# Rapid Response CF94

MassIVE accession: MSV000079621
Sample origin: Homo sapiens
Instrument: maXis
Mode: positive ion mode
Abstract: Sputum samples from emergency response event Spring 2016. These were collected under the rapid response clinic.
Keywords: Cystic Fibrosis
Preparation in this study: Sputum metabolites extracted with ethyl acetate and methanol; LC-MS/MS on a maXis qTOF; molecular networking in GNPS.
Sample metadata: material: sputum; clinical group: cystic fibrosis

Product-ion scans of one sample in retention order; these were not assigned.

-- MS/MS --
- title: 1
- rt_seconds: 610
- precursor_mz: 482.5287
m/z (Th)           relative abundance
181.0770           2
211.0589           2
226.2491           10
228.2264           2
230.2427           3
231.2490           2
254.2805           22
255.2880           6
256.2603           3
258.2768           10
259.2835           4
282.3134           4
286.3098           3
296.3300           2
464.5214           7
465.5196           4
480.5161           2
482.5285           100

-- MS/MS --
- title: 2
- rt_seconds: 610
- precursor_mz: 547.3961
m/z (Th)           relative abundance
109.1034           13
191.1391           10
207.1184           9
243.1564           66
244.1598           14
265.1389           13
297.2061           12
321.2017           15
409.3290           49
410.3301           19
431.3036           13
432.3176           11
437.3595           41
438.3599           24
459.3466           29
460.3440           12
545.3239           12
547.3974           100

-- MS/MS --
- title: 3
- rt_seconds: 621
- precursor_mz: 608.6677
m/z (Th)           relative abundance
95.0876            15
165.1031           15
207.1214           14
225.1031           18
268.2940           22
282.3139           100
283.3177           28
284.2959           13
325.2089           12
343.2218           13
381.2008           13
454.4883           20
483.5371           17
496.4067           13
520.5852           31
605.3600           12
605.4810           19
606.4885           12

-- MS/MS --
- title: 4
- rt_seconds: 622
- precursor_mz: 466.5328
m/z (Th)           relative abundance
97.1060            7
123.0619           6
132.0101           6
138.0613           7
140.1101           6
167.9218           7
181.0838           6
189.0890           6
214.2589           6
242.2861           6
244.2909           6
287.1714           14
314.0045           6
351.1461           6
380.3044           6
393.3105           6
404.3260           6
466.5345           100

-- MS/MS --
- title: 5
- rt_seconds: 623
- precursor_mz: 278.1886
m/z (Th)           relative abundance
105.0722           14
106.0741           22
149.0222           32
158.1004           14
176.1122           15
186.1260           27
190.0794           15
193.0977           14
201.1507           14
206.1104           14
220.1232           13
221.1199           22
234.1255           100
235.1309           41
236.1531           15
248.1426           28
249.1503           26
278.1848           27

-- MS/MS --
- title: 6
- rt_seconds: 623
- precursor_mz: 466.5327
m/z (Th)           relative abundance
104.9729           11
109.1033           6
121.0612           6
135.1180           6
160.0745           6
161.0643           6
164.1235           6
179.0736           7
222.0828           7
242.2709           8
243.2806           7
287.1729           10
336.3608           6
349.2153           7
351.3582           6
366.2260           6
398.8882           6
466.5317           100

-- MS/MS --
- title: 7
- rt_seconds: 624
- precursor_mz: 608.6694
m/z (Th)           relative abundance
111.1412           11
166.0903           19
209.0768           12
237.1410           12
268.2949           23
282.3129           100
283.3192           32
284.3191           14
344.9865           11
361.0108           14
366.4090           12
418.3347           12
429.3756           12
464.5256           16
510.5491           15
520.5767           17
521.5842           19
538.6047           11

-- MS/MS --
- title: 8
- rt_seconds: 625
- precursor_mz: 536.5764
m/z (Th)           relative abundance
167.0674           9
254.2817           23
254.3128           9
255.2842           11
262.2545           14
264.2663           10
268.2993           15
282.2770           12
282.3109           40
283.3245           13
308.0626           9
439.3946           9
482.5335           18
489.3147           9
492.5544           11
493.5499           11
534.3782           9
536.5782           100

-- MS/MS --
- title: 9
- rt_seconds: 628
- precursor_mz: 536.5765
m/z (Th)           relative abundance
138.0566           10
151.1516           11
184.7841           12
207.0953           11
254.2799           44
268.2967           22
270.3112           14
282.3108           42
299.0543           10
365.1237           11
475.4318           10
492.5498           19
495.5116           11
498.1079           11
532.8212           12
534.4872           10
534.5685           10
536.5743           100

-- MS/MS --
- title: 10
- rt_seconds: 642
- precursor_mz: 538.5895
m/z (Th)           relative abundance
124.1203           12
125.1299           11
235.1280           11
240.2641           13
254.2830           100
255.2858           29
269.3054           14
282.3142           72
283.3205           15
289.2199           11
408.4431           12
440.2972           12
465.5309           11
482.5304           25
492.5474           26
494.5517           12
536.6167           27
538.5949           20

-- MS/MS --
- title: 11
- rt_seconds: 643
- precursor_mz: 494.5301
m/z (Th)           relative abundance
109.1033           9
197.1516           8
198.2247           8
207.1354           10
209.0680           10
219.0129           9
251.1311           8
254.2778           22
282.3048           9
298.3024           8
300.3211           8
307.1107           10
367.1130           9
405.2016           9
411.7983           8
444.0926           9
492.5479           20
494.5294           100

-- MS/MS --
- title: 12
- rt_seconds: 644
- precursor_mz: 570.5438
m/z (Th)           relative abundance
122.0804           23
127.1131           12
156.1481           8
248.0944           8
255.2895           13
271.1861           24
282.3177           10
300.2890           9
310.9474           9
311.2919           100
312.2925           22
360.3123           9
384.3192           10
388.3394           10
389.3469           9
409.3305           20
465.3921           23
570.5439           12

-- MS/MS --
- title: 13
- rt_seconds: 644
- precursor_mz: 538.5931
m/z (Th)           relative abundance
59.9292            16
109.1013           12
138.1477           13
226.0491           16
254.2822           62
255.2846           15
268.3250           13
271.3256           12
282.3105           100
283.2776           14
482.5265           29
492.5462           33
493.5440           15
536.3242           20
536.5717           26
536.5984           26
536.6154           21
538.5891           17

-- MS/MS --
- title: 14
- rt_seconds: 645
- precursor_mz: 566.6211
m/z (Th)           relative abundance
156.2054           14
198.2179           17
223.1003           14
226.2504           23
254.2808           32
265.1049           14
268.2969           39
271.1920           18
282.3141           100
283.3159           23
299.2303           14
311.2907           59
384.3467           14
465.4001           21
477.3847           14
510.5584           28
520.5773           37
566.6241           24

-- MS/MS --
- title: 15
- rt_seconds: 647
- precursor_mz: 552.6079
m/z (Th)           relative abundance
172.0841           10
226.2489           33
227.2513           12
254.2834           100
255.2843           16
256.2883           13
268.3011           27
282.3134           92
283.3186           21
464.5285           23
465.5182           10
482.5281           16
483.5277           12
492.5535           13
493.5505           12
506.3542           10
550.6331           12
552.6124           14

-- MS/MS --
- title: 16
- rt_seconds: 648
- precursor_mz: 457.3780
m/z (Th)           relative abundance
123.0443           12
123.1192           13
124.0650           12
155.1439           12
195.1009           15
209.1918           14
211.1108           18
226.2555           13
237.1043           12
255.1160           12
255.2843           13
301.1934           12
301.2314           13
365.1962           12
446.2276           12
455.2670           12
455.3337           12
457.3757           100

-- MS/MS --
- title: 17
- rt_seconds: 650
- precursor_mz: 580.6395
m/z (Th)           relative abundance
105.0691           14
165.0927           17
211.1001           15
225.1862           15
248.9905           16
254.2816           100
255.2855           43
256.2564           16
268.2989           19
282.3141           75
283.3141           48
311.2929           19
324.3665           16
379.1731           14
492.5483           40
493.5580           28
510.5603           17
580.6388           27

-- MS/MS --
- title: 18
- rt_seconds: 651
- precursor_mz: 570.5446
m/z (Th)           relative abundance
97.1041            7
104.0713           14
122.0814           14
124.0871           10
191.1116           5
198.2193           6
255.2779           9
282.3121           10
283.2589           11
283.3162           6
284.2621           7
284.3313           9
311.2932           100
312.2968           26
368.3940           6
389.3438           6
526.4539           7
570.5408           11

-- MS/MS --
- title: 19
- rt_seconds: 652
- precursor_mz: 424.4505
m/z (Th)           relative abundance
95.0895            10
119.0882           9
124.0850           16
140.0797           8
155.0623           10
165.1746           10
179.0744           8
184.0960           8
200.1964           12
237.1443           8
251.1185           9
256.2611           10
287.1586           10
293.2571           8
323.1974           9
353.2056           9
422.2389           8
424.4512           100

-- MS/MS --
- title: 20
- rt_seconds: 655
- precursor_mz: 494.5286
m/z (Th)           relative abundance
88.0161            5
102.0583           3
113.0604           4
124.0826           4
242.2459           4
249.1098           4
254.2807           5
268.2996           5
270.2717           4
278.1853           3
339.1447           3
370.3727           4
413.9956           3
433.0159           3
446.3365           4
447.7444           3
492.5487           6
494.5280           100

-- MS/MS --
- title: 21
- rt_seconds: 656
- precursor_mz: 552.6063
m/z (Th)           relative abundance
97.9795            12
137.0588           11
144.1121           11
181.0849           11
201.1262           10
226.2479           20
226.2772           12
237.0996           10
254.2812           100
268.2988           21
282.3134           94
283.3181           23
325.3626           11
464.5182           52
465.5186           34
492.5428           16
550.6260           19
552.6143           18

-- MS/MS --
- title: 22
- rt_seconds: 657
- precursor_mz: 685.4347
m/z (Th)           relative abundance
121.1049           5
181.0473           8
183.1341           6
184.0732           9
209.0840           10
296.3212           5
299.2986           5
323.3111           5
560.5011           7
561.5025           13
620.5552           5
627.3973           5
665.5612           5
674.9735           5
682.5639           5
683.5119           7
683.5889           5
685.4348           100

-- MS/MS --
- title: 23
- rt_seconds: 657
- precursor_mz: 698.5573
m/z (Th)           relative abundance
132.1059           7
162.9942           9
163.0715           9
164.8168           6
181.0474           14
182.0865           6
184.0726           58
207.0628           10
209.0759           13
235.0538           12
235.9851           6
253.0686           100
254.0693           15
309.1289           23
429.0909           6
560.4969           41
561.5039           9
562.5159           7

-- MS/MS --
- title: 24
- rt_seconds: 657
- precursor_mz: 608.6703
m/z (Th)           relative abundance
133.0855           12
135.0001           9
197.0844           9
219.9315           9
237.1040           9
251.1530           9
254.2754           10
268.2963           19
282.3125           100
283.3185           31
295.1555           10
300.1624           12
313.1523           9
367.4137           9
377.2130           9
506.5813           11
511.5652           9
520.5786           29

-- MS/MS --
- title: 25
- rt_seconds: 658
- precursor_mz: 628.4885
m/z (Th)           relative abundance
127.0807           8
133.0879           11
271.1815           8
279.1410           7
279.1874           7
296.3009           7
298.3471           7
311.2980           8
417.3918           7
489.4156           8
544.7250           10
554.2629           8
560.5019           100
560.6077           8
561.5045           36
562.4994           16
626.2383           10
626.3926           7

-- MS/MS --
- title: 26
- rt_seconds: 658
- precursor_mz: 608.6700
m/z (Th)           relative abundance
169.0880           8
177.1161           8
239.1419           8
251.0808           8
268.2940           14
282.3146           100
283.3158           10
300.2935           9
311.2595           8
311.2862           13
311.3553           9
325.1977           9
356.0612           9
482.5247           19
496.5388           10
520.5762           13
521.5859           8
608.6704           12

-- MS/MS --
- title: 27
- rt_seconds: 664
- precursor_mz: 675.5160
m/z (Th)           relative abundance
211.1340           15
232.9903           16
247.1342           14
265.1275           13
293.2043           24
321.2811           15
406.3671           14
495.0034           15
495.2639           14
551.3306           33
561.4370           22
594.4298           14
607.3895           32
663.4655           19
672.6358           18
673.5441           18
673.6298           21
675.5179           100

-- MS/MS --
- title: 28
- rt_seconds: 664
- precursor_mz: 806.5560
m/z (Th)           relative abundance
85.1221            14
124.0849           12
124.9988           11
125.0922           12
130.0965           10
139.0927           12
140.0913           12
140.1407           12
142.1029           12
143.0849           31
144.1151           56
146.1187           11
146.9849           18
147.0894           17
184.0704           100
310.2960           12
457.2456           11
486.2856           13

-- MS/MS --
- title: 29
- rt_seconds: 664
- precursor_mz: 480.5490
m/z (Th)           relative abundance
66.0668            3
193.0810           3
228.2307           4
240.2574           3
242.2826           4
254.2784           5
256.2025           3
256.2580           6
257.0335           3
258.2758           7
328.0424           3
328.2441           3
342.1636           3
421.2663           3
458.0101           3
464.5193           5
478.5114           4
480.5483           100

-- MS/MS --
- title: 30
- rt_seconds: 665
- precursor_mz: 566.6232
m/z (Th)           relative abundance
104.0712           19
240.2648           15
254.2785           22
255.2584           12
262.2485           75
263.2552           14
264.2722           12
268.3011           23
280.2633           24
282.2773           14
282.3141           56
283.2616           15
296.2936           12
311.2926           100
388.3394           18
510.5572           16
520.5749           22
523.5507           16

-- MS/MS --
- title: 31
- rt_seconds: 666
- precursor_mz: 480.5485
m/z (Th)           relative abundance
124.0891           2
167.1754           2
201.1317           2
229.2730           2
242.2846           4
254.2805           9
256.2617           4
257.2621           2
258.2799           3
270.3150           2
282.3133           3
285.2949           2
317.9048           2
407.1482           2
464.5145           5
478.3137           2
479.0013           2
480.5486           100

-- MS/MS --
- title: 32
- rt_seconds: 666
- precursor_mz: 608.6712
m/z (Th)           relative abundance
99.0783            11
229.8211           10
235.1199           10
251.0994           12
256.0816           10
268.2999           14
282.3117           100
283.3164           29
286.3030           10
311.3539           10
314.3423           10
327.3481           12
520.5770           31
521.5859           26
538.5916           18
604.1170           10
605.4531           10
608.6696           14

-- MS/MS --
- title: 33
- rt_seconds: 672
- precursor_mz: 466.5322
m/z (Th)           relative abundance
123.0463           7
132.0077           6
133.0855           5
133.1062           5
157.0385           6
168.0505           5
179.0976           5
233.1084           6
268.1686           6
269.0840           6
287.1951           6
293.0966           6
297.1259           6
319.3384           7
391.2496           7
395.2007           7
403.2672           6
466.5322           100

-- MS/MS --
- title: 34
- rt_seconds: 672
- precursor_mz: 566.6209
m/z (Th)           relative abundance
107.0596           7
122.0781           17
177.1081           8
184.8949           8
226.2746           8
240.2713           10
254.2821           25
264.2644           19
268.2971           28
269.3068           9
282.3143           68
283.2611           11
284.2795           8
311.2907           100
478.5363           10
510.5650           15
520.5782           23
566.6200           10

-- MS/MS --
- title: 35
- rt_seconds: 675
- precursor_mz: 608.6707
m/z (Th)           relative abundance
170.1828           8
181.1220           8
191.1056           8
226.2490           11
282.3122           100
283.3159           16
284.3151           9
286.3027           8
352.3868           9
454.4963           13
465.4547           9
483.5229           9
520.5813           22
521.5775           12
538.5872           11
561.4073           8
605.4604           22
608.6714           19

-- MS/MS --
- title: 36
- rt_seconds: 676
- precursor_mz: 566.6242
m/z (Th)           relative abundance
133.0856           11
180.1099           11
241.0319           12
243.1102           11
249.1474           11
268.3006           21
282.3134           87
283.3159           32
311.2926           100
311.3566           11
352.3899           13
388.3466           14
478.5592           11
510.5607           29
511.5542           15
520.5791           18
521.5797           17
564.5979           13

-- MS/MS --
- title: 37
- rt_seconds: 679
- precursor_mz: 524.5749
m/z (Th)           relative abundance
68.8893            9
142.1639           9
198.2157           13
226.2474           20
240.2636           17
241.2780           8
254.0714           8
254.2804           91
255.2832           17
256.3100           10
270.2858           13
282.3129           70
429.2585           8
436.4823           15
490.5402           11
492.5444           20
493.5493           15
522.5903           100

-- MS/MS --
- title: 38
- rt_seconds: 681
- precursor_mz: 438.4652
m/z (Th)           relative abundance
123.0703           11
140.0321           7
163.0326           10
163.0783           8
165.0820           8
166.0912           8
179.0679           11
185.1378           8
191.1027           9
193.1139           8
214.2088           15
235.1305           7
252.1269           8
380.2180           11
419.2609           7
422.2332           9
425.9706           8
438.4653           100

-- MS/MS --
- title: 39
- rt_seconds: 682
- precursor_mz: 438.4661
m/z (Th)           relative abundance
115.0897           7
139.0859           8
186.9844           9
193.0810           8
200.1996           16
201.1936           8
214.1160           9
214.2328           9
223.0197           9
239.0852           8
253.1413           9
255.1186           8
257.1482           8
258.2746           13
311.2029           8
314.1554           8
315.7569           11
438.4644           100

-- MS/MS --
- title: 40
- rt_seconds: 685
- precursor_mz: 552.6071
m/z (Th)           relative abundance
115.1135           16
226.2503           40
250.2522           21
252.2674           23
254.2835           95
255.2865           33
264.2670           89
265.2692           22
270.3101           16
282.2763           21
282.3132           100
283.3181           33
464.5217           30
465.5183           25
492.5575           21
493.5454           15
550.5858           22
552.6085           26

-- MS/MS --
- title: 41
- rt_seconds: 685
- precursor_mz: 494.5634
m/z (Th)           relative abundance
111.1182           15
125.1345           16
132.1016           15
179.9021           15
193.0097           13
209.0367           13
237.1413           15
240.2716           18
253.2707           14
254.2791           19
281.1308           15
312.7486           14
329.1603           14
381.1425           14
381.1930           14
428.1371           15
479.3675           18
494.5632           100

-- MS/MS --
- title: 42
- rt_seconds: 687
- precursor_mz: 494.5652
m/z (Th)           relative abundance
122.0322           9
139.1495           9
179.1031           9
213.0823           8
243.2809           7
253.2653           7
254.2810           14
255.3066           8
268.3001           7
277.2183           8
293.1672           10
377.2947           7
445.9506           7
465.5272           7
479.5065           8
485.5102           9
491.3352           9
494.5626           100

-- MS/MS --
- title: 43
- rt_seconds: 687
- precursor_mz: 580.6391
m/z (Th)           relative abundance
100.1160           10
115.0569           10
241.2822           10
242.2805           11
254.2812           52
255.2875           14
281.1040           11
282.3113           100
283.2589           19
283.3164           14
366.0934           12
464.5172           11
492.5497           16
493.5560           17
510.5660           27
524.5751           16
577.4742           10
578.4443           12

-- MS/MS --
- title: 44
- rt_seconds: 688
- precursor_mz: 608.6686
m/z (Th)           relative abundance
109.1013           7
166.1057           8
254.2866           9
268.2973           23
269.3005           13
270.3106           7
270.3300           12
282.3139           100
283.3138           17
296.3272           10
306.3207           8
492.5492           11
510.5647           7
520.5865           9
538.5854           8
564.5120           9
593.4319           7
608.6722           7

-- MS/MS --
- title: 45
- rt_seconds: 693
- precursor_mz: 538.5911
m/z (Th)           relative abundance
121.0633           15
226.2471           22
240.2643           23
254.2814           100
256.2623           20
264.2618           16
266.2776           30
268.3036           27
282.3116           97
283.3143           28
284.2920           34
302.2986           24
492.5484           28
493.5470           30
518.5199           20
522.5272           21
536.5825           28
536.6105           28

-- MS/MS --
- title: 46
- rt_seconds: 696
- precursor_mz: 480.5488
m/z (Th)           relative abundance
105.0718           8
124.0901           9
155.0345           7
173.0966           8
181.0952           9
183.1203           8
220.1346           8
226.2541           10
240.2728           9
254.2814           8
256.2651           11
263.1561           7
293.1294           7
410.2056           7
464.5238           11
478.2991           7
478.3521           9
480.5476           100

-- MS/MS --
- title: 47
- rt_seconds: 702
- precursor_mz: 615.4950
m/z (Th)           relative abundance
119.0750           14
127.1546           15
159.1078           13
164.0828           14
166.0928           11
177.0658           11
248.2039           13
283.2537           12
301.2932           11
304.2331           12
311.2949           26
313.2439           12
328.2464           12
329.1526           12
335.2543           11
338.2849           13
521.5756           12
615.4973           100

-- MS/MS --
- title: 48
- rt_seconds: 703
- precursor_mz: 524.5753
m/z (Th)           relative abundance
157.0883           9
226.2572           10
240.2675           21
254.2807           60
255.2834           15
266.2829           10
268.2986           10
281.1602           9
282.3112           75
283.3135           12
284.3086           8
298.3468           10
352.4132           8
354.2552           7
438.4982           7
492.5550           8
521.5732           8
522.5976           100

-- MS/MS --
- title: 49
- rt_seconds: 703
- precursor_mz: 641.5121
m/z (Th)           relative abundance
103.8733           9
121.0147           16
125.0897           9
132.9869           8
137.0057           10
263.1242           8
288.1288           8
301.0998           9
303.2317           8
309.2739           15
338.2773           11
339.2827           12
341.2698           8
365.2298           10
391.3055           15
515.3067           9
583.6265           9
641.5096           100

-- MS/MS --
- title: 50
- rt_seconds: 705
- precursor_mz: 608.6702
m/z (Th)           relative abundance
123.0433           6
226.2735           6
254.2840           11
268.2959           9
270.3117           8
282.3132           100
283.3155           9
284.3225           7
308.2859           6
313.2713           8
329.2467           6
336.1936           6
454.4993           8
482.5380           6
520.5781           21
521.5876           11
538.5770           7
608.6650           13

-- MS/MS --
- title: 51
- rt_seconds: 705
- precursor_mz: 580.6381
m/z (Th)           relative abundance
213.1287           14
240.2767           9
254.2834           100
255.2912           22
268.2958           11
271.3062           9
273.1460           10
282.3136           51
283.3134           12
296.3327           11
298.3065           14
311.2911           15
492.5495           37
509.5436           9
511.2097           9
511.5659           14
535.3805           13
578.6623           10

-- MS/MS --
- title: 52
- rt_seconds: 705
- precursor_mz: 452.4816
m/z (Th)           relative abundance
135.0003           8
137.0938           9
139.0393           7
193.0801           9
226.8479           7
228.2289           23
237.1074           7
254.2849           7
256.2609           22
284.3077           9
293.1412           8
305.1494           8
313.1633           7
349.1711           7
409.3779           8
410.3639           8
433.8646           8
452.4825           100

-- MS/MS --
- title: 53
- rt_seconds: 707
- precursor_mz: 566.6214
m/z (Th)           relative abundance
135.1154           13
198.2215           19
209.0790           15
240.2670           22
254.2820           22
267.1242           14
268.2985           24
282.2107           13
282.3112           100
283.3196           24
284.3217           14
311.2909           76
478.5314           18
510.5544           30
511.5707           15
520.5817           14
521.5789           17
566.6194           18

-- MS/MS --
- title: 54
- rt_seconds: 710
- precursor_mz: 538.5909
m/z (Th)           relative abundance
170.0738           10
171.1513           15
235.9390           12
240.8864           10
254.2816           91
255.0772           11
255.2883           25
268.2975           33
282.3129           100
283.3134           13
300.3205           16
310.3407           15
371.2600           12
492.5500           37
493.5481           32
495.2807           10
536.6084           16
538.5970           23

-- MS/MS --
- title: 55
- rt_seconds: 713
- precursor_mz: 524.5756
m/z (Th)           relative abundance
124.0915           12
153.0589           12
226.2498           26
254.2823           98
255.2838           19
257.1550           10
275.1700           10
282.3122           100
283.3174           39
436.4885           15
437.4948           12
454.4937           10
464.5244           15
492.5493           15
506.5237           13
521.5820           10
522.5940           32
524.5804           10

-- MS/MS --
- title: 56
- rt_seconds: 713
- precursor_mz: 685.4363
m/z (Th)           relative abundance
115.0771           15
137.0565           14
186.9983           13
188.1008           15
271.1260           12
321.1990           16
327.2657           14
369.1497           14
373.2283           12
405.2897           14
484.1749           14
494.4594           12
520.3599           13
523.2659           12
549.5233           14
608.3904           12
616.4626           12
685.4345           100

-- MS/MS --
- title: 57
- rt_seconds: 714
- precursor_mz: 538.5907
m/z (Th)           relative abundance
97.0667            12
154.1697           12
254.2815           74
255.2855           36
268.2965           15
269.2982           14
282.3130           100
283.3199           49
284.2683           14
307.1521           16
334.1441           13
394.4460           13
482.5334           28
492.5472           53
493.5604           21
535.3169           23
536.6063           20
538.5889           19

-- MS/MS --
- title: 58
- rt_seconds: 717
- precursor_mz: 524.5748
m/z (Th)           relative abundance
226.2524           13
235.9703           9
240.2675           13
247.1625           10
254.2808           100
255.2850           10
256.2618           22
268.2957           64
277.1390           11
282.3126           100
283.3178           22
286.3057           18
301.3282           10
436.4846           10
492.5422           19
506.5316           15
521.5845           11
522.5916           42

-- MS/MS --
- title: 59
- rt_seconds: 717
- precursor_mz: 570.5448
m/z (Th)           relative abundance
99.0489            7
211.0879           5
235.8695           5
251.1346           5
264.2693           8
267.1121           6
282.3130           6
283.2612           12
283.3173           10
284.3193           5
311.2940           100
311.3668           5
312.2967           32
313.3052           10
323.1367           5
511.5634           5
567.4774           6
570.5506           12

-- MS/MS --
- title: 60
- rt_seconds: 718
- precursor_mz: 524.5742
m/z (Th)           relative abundance
99.1321            9
115.9661           11
193.0818           9
226.2503           21
254.2823           100
255.2860           26
256.2635           14
268.2976           91
269.3016           25
282.3127           55
283.3197           18
290.1477           9
435.2080           9
436.4833           10
478.5297           11
492.5589           12
508.5374           13
522.5959           33

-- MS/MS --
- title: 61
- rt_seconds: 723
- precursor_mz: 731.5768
m/z (Th)           relative abundance
136.1224           17
137.1353           15
146.9837           33
147.0014           15
179.1053           15
184.0715           100
184.1001           16
185.0753           18
205.1173           17
443.2334           15
533.3939           15
661.5381           19
662.5607           17
667.5200           16
668.4915           18
669.4943           16
729.6109           15
731.5759           50

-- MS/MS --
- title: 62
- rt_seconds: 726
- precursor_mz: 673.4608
m/z (Th)           relative abundance
123.0418           10
127.1478           11
179.9870           10
208.0946           10
264.2668           11
283.0698           12
283.2603           12
300.0108           15
311.2836           13
327.2401           11
336.3387           11
349.2360           13
359.2222           11
431.2592           11
603.9361           12
605.4724           100
606.4766           59
607.4767           12

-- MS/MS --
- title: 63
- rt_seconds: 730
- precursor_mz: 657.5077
m/z (Th)           relative abundance
163.0701           19
235.0881           15
235.1216           13
237.1090           16
311.2906           21
377.2576           14
383.3218           17
394.3394           14
409.3211           14
411.3405           15
468.4230           15
480.4287           14
496.4541           14
523.4803           16
588.5376           21
655.6039           16
655.6751           13
657.5067           100

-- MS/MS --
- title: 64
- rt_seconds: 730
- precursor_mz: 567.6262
m/z (Th)           relative abundance
226.2503           9
240.2673           10
252.2699           10
264.2653           100
265.2654           22
282.2775           29
282.3127           59
283.2580           13
283.3156           16
311.2905           22
312.2938           11
492.5515           10
510.5623           14
511.5647           12
520.5781           15
548.5432           8
565.6135           9
567.6180           17

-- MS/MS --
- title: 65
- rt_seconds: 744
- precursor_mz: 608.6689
m/z (Th)           relative abundance
63.9071            8
182.1802           9
254.2806           8
268.2977           11
269.3053           8
282.3130           100
283.3147           32
332.3368           8
340.2064           9
492.5538           13
492.8462           10
520.5818           26
521.5849           13
538.5825           14
539.5950           9
554.5766           9
605.4069           11
608.6712           21

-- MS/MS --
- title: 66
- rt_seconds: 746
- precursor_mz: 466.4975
m/z (Th)           relative abundance
125.0164           6
149.1324           6
226.2474           9
228.2279           12
242.2459           15
243.2495           6
244.2630           6
253.1226           6
254.2845           10
256.2599           10
257.2575           6
270.2727           12
336.2004           6
385.9963           6
387.2236           6
440.3428           6
450.5026           7
466.4966           100

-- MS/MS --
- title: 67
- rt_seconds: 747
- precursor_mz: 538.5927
m/z (Th)           relative abundance
167.0650           10
212.2382           13
240.2710           14
254.2810           100
255.2842           19
260.7886           13
268.2969           9
277.1021           11
282.3130           52
283.3188           20
436.4763           9
464.5367           11
482.5361           11
492.5510           19
493.5603           15
536.4725           12
536.5790           19
538.5895           10

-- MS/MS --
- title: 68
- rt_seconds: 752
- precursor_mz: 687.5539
m/z (Th)           relative abundance
121.0634           16
132.1037           10
184.0746           11
192.1735           9
223.1743           9
373.2511           10
383.3137           37
395.7660           10
409.3280           14
431.3076           13
433.3204           12
547.4653           10
551.4936           16
577.5195           18
600.5090           19
662.4626           9
685.4352           42
687.5515           100

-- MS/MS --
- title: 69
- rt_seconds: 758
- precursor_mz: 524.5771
m/z (Th)           relative abundance
110.8751           12
121.1072           11
131.0867           12
166.0981           11
166.9134           11
223.0970           11
226.2505           26
240.2701           10
254.2826           85
255.2847           15
268.2951           25
270.3133           12
282.3122           100
283.3099           21
436.4784           15
460.8779           11
521.3284           12
522.5970           19

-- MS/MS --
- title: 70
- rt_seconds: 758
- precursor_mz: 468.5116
m/z (Th)           relative abundance
93.0766            12
123.1200           12
221.1566           11
240.2659           12
242.2416           15
242.2718           11
244.2574           14
254.2817           16
268.2955           12
282.3113           11
287.1893           12
323.1504           13
337.1982           14
449.4661           10
453.5208           10
465.3523           14
466.4953           100
468.5117           96

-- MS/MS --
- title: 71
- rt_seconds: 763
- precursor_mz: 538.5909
m/z (Th)           relative abundance
124.0893           12
212.2321           18
240.2681           11
254.2818           100
255.2881           22
264.2599           15
268.2948           23
282.3135           98
283.3165           33
316.3866           11
352.3923           13
401.3498           12
418.3428           13
451.4521           13
482.5297           27
492.5540           42
493.5556           26
536.5745           94

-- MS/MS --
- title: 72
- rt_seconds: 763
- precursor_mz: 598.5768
m/z (Th)           relative abundance
91.0590            11
122.0801           23
123.0883           12
162.9976           10
218.9719           11
221.0150           11
222.8955           11
282.3225           12
283.3178           23
311.2936           100
312.2931           35
339.2913           13
340.3393           13
388.3456           30
465.5139           12
492.5538           16
596.6271           11
598.5728           17

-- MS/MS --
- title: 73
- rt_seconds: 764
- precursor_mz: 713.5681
m/z (Th)           relative abundance
123.0398           16
153.0491           16
184.0720           25
207.1183           17
265.1210           17
411.1534           17
411.3445           17
437.3605           19
482.2481           18
555.4572           17
575.5109           21
642.3835           16
643.5245           67
643.6234           17
644.5251           100
645.5664           17
711.7829           19
713.5716           49

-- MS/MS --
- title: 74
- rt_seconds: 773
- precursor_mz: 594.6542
m/z (Th)           relative abundance
110.9714           19
124.0870           19
135.1041           19
147.1198           24
151.0612           19
161.9055           18
165.0901           19
224.1494           22
254.2794           56
269.2960           27
282.3149           71
283.3226           19
295.2206           20
296.3316           33
311.2892           100
349.2302           19
374.7542           19
538.5902           37
